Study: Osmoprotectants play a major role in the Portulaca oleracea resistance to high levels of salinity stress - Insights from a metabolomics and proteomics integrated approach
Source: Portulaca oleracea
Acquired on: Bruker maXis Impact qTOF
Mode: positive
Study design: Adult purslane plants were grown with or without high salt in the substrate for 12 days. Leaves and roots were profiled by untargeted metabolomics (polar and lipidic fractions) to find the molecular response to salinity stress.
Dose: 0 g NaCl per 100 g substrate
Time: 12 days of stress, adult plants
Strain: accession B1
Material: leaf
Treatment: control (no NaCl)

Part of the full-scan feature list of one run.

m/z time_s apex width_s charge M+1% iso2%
329.2 5 9.4e3 2 1 19 -
690.2 5 5.0e3 2 1 69 29
976.8 5 3.3e3 3 - - -
301.1 5 4.4e4 2 1 22 -
413.3 5 2.5e4 2 1 28 -
199.1 5 1.7e4 4 1 13 -
368.4 5 1.3e4 2 1 31 -
550.6 5 7.4e3 2 1 49 -
441.3 5 7.1e3 2 1 29 -
353.3 5 6.9e3 2 1 24 -
315.2 5 6.8e3 2 - - -
360.3 5 6.7e3 2 1 23 -
522.6 5 5.7e3 2 1 43 -
689.2 5 5.5e3 2 - - -
493.3 5 3.2e3 2 - - -
702.9 5 1.0e5 4 1 11 -
469.3 5 1.3e4 2 1 36 -
284.3 5 9.0e3 2 1 22 -
178.1 5 4.1e3 2 - - -
261.1 5 4.1e3 2 - - -
339.3 5 3.9e3 2 - - -
91.0 6 1.3e5 3 1 1 -
159.0 6 1.1e5 3 - - -
294.9 6 4.9e4 3 1 6 -
736.9 6 2.1e4 3 1 13 -
941.3 6 8.6e3 3 1 15 -
140.1 6 7.1e3 5 - - -
703.4 6 3.5e3 3 - - -
227.0 6 8.1e5 3 1 3 1
430.9 6 2.7e5 3 1 5 2
362.9 6 2.6e5 3 1 5 2
566.9 6 1.1e5 3 1 9 4
498.9 6 9.2e4 4 1 8 4
838.8 6 8.5e4 3 1 13 5
770.9 6 8.5e4 3 1 12 5
634.9 6 7.9e4 4 1 10 -
974.8 6 4.5e4 3 1 17 -
804.8 6 3.2e4 3 1 15 -
872.8 6 3.0e4 3 1 18 -
873.3 6 1.0e4 3 1 14 -
907.3 6 9.5e3 3 1 16 -
805.3 6 9.1e3 3 - - -
771.4 6 7.2e3 3 - - -
242.9 6 5.4e3 3 - - -
884.2 6 5.0e3 3 - - -
952.5 6 4.7e3 3 1 31 -
975.1 6 4.5e3 3 1 31 -
906.8 6 5.8e4 3 1 15 6
940.8 6 2.6e4 3 1 19 10
839.3 6 9.6e3 3 1 17 -
975.3 6 9.4e3 3 1 15 -
952.1 6 8.7e3 3 - - -
997.5 6 8.4e3 3 - - -
929.5 6 7.9e3 3 - - -
737.4 6 5.9e3 3 - - -
997.8 6 4.8e3 3 1 32 -
668.9 6 4.5e3 3 - - -
952.8 6 3.8e3 3 - - -
907.2 6 3.3e3 3 1 46 -
929.8 7 4.5e3 3 1 34 -
157.1 7 2.9e4 4 1 9 -
81.0 7 1.4e4 4 - - -
271.0 7 4.2e3 4 - - -
121.1 9 5.2e3 37 - - -
118.1 20 6.2e3 35 - - -
84.1 27 3.4e3 36 - - -
224.1 28 6.3e3 37 - - -
142.0 42 4.0e3 3 - - -
88.0 43 1.5e4 1 - - -
97.0 43 1.3e4 1 - - -
185.1 43 3.1e4 1 - - -
98.0 43 5.5e3 1 - - -
189.1 44 4.4e4 5 1 15 -
241.0 44 2.4e4 1 - - -
99.0 44 1.4e4 2 - - -
299.0 44 5.6e3 2 - - -
204.1 44 3.3e3 2 - - -
81.0 44 4.0e3 2 - - -
259.0 45 1.1e5 2 - - -
186.1 45 1.6e4 2 - - -
112.0 45 5.1e3 5 - - -
554.9 45 4.0e3 4 - - -
89.0 45 2.3e4 6 - - -
100.1 45 1.4e4 6 - - -
135.0 45 6.7e3 4 - - -
411.9 45 5.9e3 4 - - -
516.9 45 5.7e3 4 - - -
270.9 45 3.9e3 4 - - -
247.0 45 3.8e3 4 - - -
185.1 46 1.0e5 5 1 21 -
163.0 46 8.4e4 6 - - -
263.0 46 3.5e4 4 - - -
642.9 46 1.4e4 4 1 44 26
401.9 46 1.3e4 4 - - -
100.0 46 1.1e4 6 - - -
524.9 46 1.0e4 4 - - -
410.9 46 8.9e3 4 - - -
268.9 46 8.5e3 4 - - -
89.0 46 8.1e3 5 - - -
109.1 46 7.6e3 5 - - -
